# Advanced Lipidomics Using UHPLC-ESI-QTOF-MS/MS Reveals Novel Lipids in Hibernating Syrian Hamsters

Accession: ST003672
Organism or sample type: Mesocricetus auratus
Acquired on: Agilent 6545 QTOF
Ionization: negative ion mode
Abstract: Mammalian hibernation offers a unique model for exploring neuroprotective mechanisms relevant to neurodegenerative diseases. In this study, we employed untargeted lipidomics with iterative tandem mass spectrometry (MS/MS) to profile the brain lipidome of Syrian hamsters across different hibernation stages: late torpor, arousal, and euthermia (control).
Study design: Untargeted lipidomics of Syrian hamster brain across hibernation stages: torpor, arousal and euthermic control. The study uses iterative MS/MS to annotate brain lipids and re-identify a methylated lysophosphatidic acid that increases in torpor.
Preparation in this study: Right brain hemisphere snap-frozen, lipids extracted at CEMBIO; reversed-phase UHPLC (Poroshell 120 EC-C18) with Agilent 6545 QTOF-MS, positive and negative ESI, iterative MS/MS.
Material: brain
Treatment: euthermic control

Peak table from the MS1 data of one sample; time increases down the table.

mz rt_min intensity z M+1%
1038.542 10.18 1.0e3 - -
666.296 10.18 1.9e3 - -
770.566 10.18 1.9e3 - -
946.533 10.18 1.1e3 - -
850.574 10.19 4.9e3 1 33
774.543 10.19 3.3e3 - -
1052.628 10.19 2.2e3 - -
748.299 10.19 1.1e3 - -
905.621 10.20 2.5e3 - -
860.554 10.21 1.4e3 - -
1095.553 10.21 1.3e3 - -
794.612 10.22 2.9e3 1 46
751.546 10.22 2.7e3 - -
813.622 10.22 2.4e3 - -
774.604 10.22 1.0e3 - -
1053.631 10.23 1.3e3 1 42
636.551 10.23 1.3e3 - -
804.630 10.23 1.2e3 - -
771.572 10.23 9.8e2 - -
764.580 10.23 6.6e3 1 43
775.546 10.23 1.9e3 - -
996.616 10.23 1.1e3 - -
750.543 10.24 5.0e3 - -
728.603 10.24 4.9e3 1 47
842.596 10.24 4.0e3 1 56
782.569 10.25 3.7e3 - -
870.624 10.25 2.3e3 1 54
803.627 10.26 2.1e3 - -
643.525 10.26 1.7e3 1 36
580.530 10.27 1.9e3 1 39
640.551 10.27 1.4e3 1 50
783.572 10.28 1.7e3 1 42
666.545 10.28 1.0e3 - -
624.556 10.28 5.1e3 1 43
824.615 10.29 3.1e3 1 48
832.547 10.29 1.3e3 1 56
627.530 10.30 1.2e3 1 50
111.004 10.31 2.0e3 - -
121.029 10.31 1.3e3 - -
777.583 10.33 1.8e3 - -
806.591 10.36 5.4e3 1 46
776.580 10.36 3.4e3 - -
792.552 10.38 5.4e3 1 52
517.297 10.38 1.1e3 - -
782.613 10.39 2.0e3 1 57
696.547 10.39 9.5e2 - -
217.002 10.40 1.8e3 - -
102.965 10.40 1.3e3 - -
143.991 10.41 1.1e3 - -
345.014 10.41 1.0e3 - -
147.004 10.42 1.8e3 - -
521.274 10.42 1.7e3 - -
469.026 10.42 2.1e3 1 16
997.012 10.44 1.5e3 - -
223.019 10.44 1.4e3 - -
796.585 10.45 3.6e3 1 57
471.280 10.45 1.2e3 1 47
120.039 10.46 1.2e3 - -
305.022 10.47 2.2e3 - -
695.546 10.47 1.6e3 - -
182.970 10.47 1.1e3 - -
941.003 10.49 4.5e3 - -
149.978 10.49 2.0e3 - -
765.528 10.51 2.6e3 - -
791.579 10.51 2.3e3 - -
843.544 10.51 1.6e3 - -
170.832 10.51 9.6e2 - -
962.620 10.52 2.2e3 1 63
790.576 10.53 8.3e3 - -
511.016 10.54 2.1e3 - -
146.967 10.54 1.3e3 - -
883.624 10.55 1.8e3 1 36
808.629 10.57 1.8e3 1 53
387.025 10.57 2.8e3 - -
800.624 10.58 2.9e3 1 41
1006.008 10.58 1.2e3 - -
410.407 10.58 1.2e3 - -
988.635 10.59 1.7e3 - -
724.528 10.59 1.0e3 - -
429.013 10.60 1.3e3 - -
152.991 10.61 5.2e3 - -
347.010 10.61 2.6e3 - -
180.974 10.63 1.3e3 - -
803.599 10.64 2.0e3 - -
593.019 10.64 1.5e3 - -
228.938 10.64 1.0e3 - -
996.611 10.65 1.5e3 - -
172.997 10.65 9.9e2 - -
637.560 10.66 3.9e3 1 31
690.528 10.66 1.3e3 1 57
116.972 10.66 1.1e3 - -
176.948 10.66 1.1e3 - -
914.611 10.67 3.2e3 - -
802.594 10.67 2.5e3 - -
662.550 10.67 9.6e2 - -
639.531 10.67 3.0e3 1 41
612.512 10.67 1.2e3 - -
470.278 10.68 3.0e3 - -
156.942 10.68 1.2e3 - -
409.404 10.69 3.7e3 - -
338.244 10.71 2.9e3 - -
915.614 10.72 1.5e3 1 39
997.556 10.72 1.1e3 - -
622.270 10.72 1.0e3 1 38
778.595 10.72 5.2e3 - -
914.549 10.72 3.7e3 - -
891.596 10.72 2.1e3 - -
860.599 10.72 1.3e3 - -
675.516 10.74 1.8e3 - -
715.972 10.74 1.6e3 - -
582.368 10.74 1.1e3 - -
779.598 10.75 2.1e3 - -
996.552 10.75 1.9e3 - -
834.547 10.75 1.4e3 - -
1078.555 10.75 1.1e3 1 59
915.552 10.76 2.1e3 1 46
131.034 10.76 1.4e3 - -
674.512 10.77 4.5e3 - -
158.938 10.77 1.0e3 - -
116.928 10.79 2.2e3 - -
471.333 10.79 1.6e3 - -
167.975 10.80 1.3e3 - -
793.543 10.82 2.2e3 - -
870.563 10.82 1.9e3 - -
1102.555 10.84 2.3e3 1 59
755.566 10.84 1.4e3 - -
896.537 10.84 1.3e3 - -
791.543 10.85 5.6e3 - -
832.503 10.85 1.2e3 - -
339.247 10.85 1.0e3 - -
841.582 10.86 5.0e3 - -
499.451 10.86 2.8e3 1 35
814.306 10.86 1.1e3 - -
872.523 10.86 9.7e2 - -
819.566 10.87 5.3e3 1 32
869.559 10.87 4.0e3 - -
1021.555 10.87 2.4e3 - -
650.301 10.87 2.0e3 1 35
840.577 10.87 1.3e3 - -
732.304 10.87 1.2e3 - -
920.506 10.87 1.1e3 1 50
792.326 10.87 1.0e3 - -
938.549 10.87 8.6e3 1 59
882.541 10.87 2.6e3 - -
710.323 10.87 1.4e3 - -
628.320 10.87 1.4e3 - -
964.543 10.87 1.3e3 1 49
132.922 10.87 1.0e3 - -
859.530 10.88 1.8e3 - -
568.298 10.88 1.4e3 - -
978.541 10.88 9.6e2 1 64
1020.552 10.90 3.8e3 - -
883.545 10.91 1.3e3 - -
187.097 10.91 1.2e3 - -
893.622 10.92 7.1e3 1 62
918.633 10.92 3.8e3 1 57
871.625 10.92 9.5e2 - -
119.923 10.92 2.1e3 - -
804.556 10.94 1.9e3 - -
828.609 10.96 1.3e3 - -
1023.571 11.02 1.0e3 - -
996.009 11.02 5.3e3 - -
455.278 11.02 1.0e3 - -
443.259 11.03 1.1e3 - -
519.281 11.03 1.1e3 - -
860.564 11.04 1.5e3 - -
940.563 11.05 3.8e3 1 55
1050.620 11.05 1.3e3 - -
884.556 11.05 1.2e3 1 58
968.616 11.06 2.5e3 1 58
800.558 11.06 1.4e3 - -
859.564 11.07 5.1e3 - -
887.617 11.07 3.0e3 - -
292.202 11.07 1.1e3 - -
798.505 11.07 1.0e3 - -
972.641 11.07 3.9e3 1 65
946.537 11.07 3.5e3 1 54
906.634 11.07 2.7e3 1 61
730.538 11.07 2.6e3 1 44
101.933 11.07 2.5e3 - -
612.556 11.07 1.3e3 - -
785.509 11.07 1.3e3 1 52
708.307 11.07 1.1e3 - -
758.487 11.08 1.2e3 1 53
1028.539 11.09 1.8e3 1 62
1022.565 11.09 1.6e3 - -
845.582 11.09 1.5e3 - -
703.538 11.10 2.3e3 - -
1054.644 11.10 1.2e3 1 51
817.560 11.10 1.1e3 - -
102.931 11.11 1.0e3 - -
829.612 11.11 1.0e3 - -
265.147 11.12 1.8e3 - -
822.602 11.12 1.2e3 - -
841.603 11.12 5.9e3 1 52
844.580 11.12 2.5e3 - -
253.216 11.13 1.2e3 - -
886.614 11.14 6.3e3 - -
934.619 11.15 3.1e3 1 57
482.298 11.15 1.0e3 - -
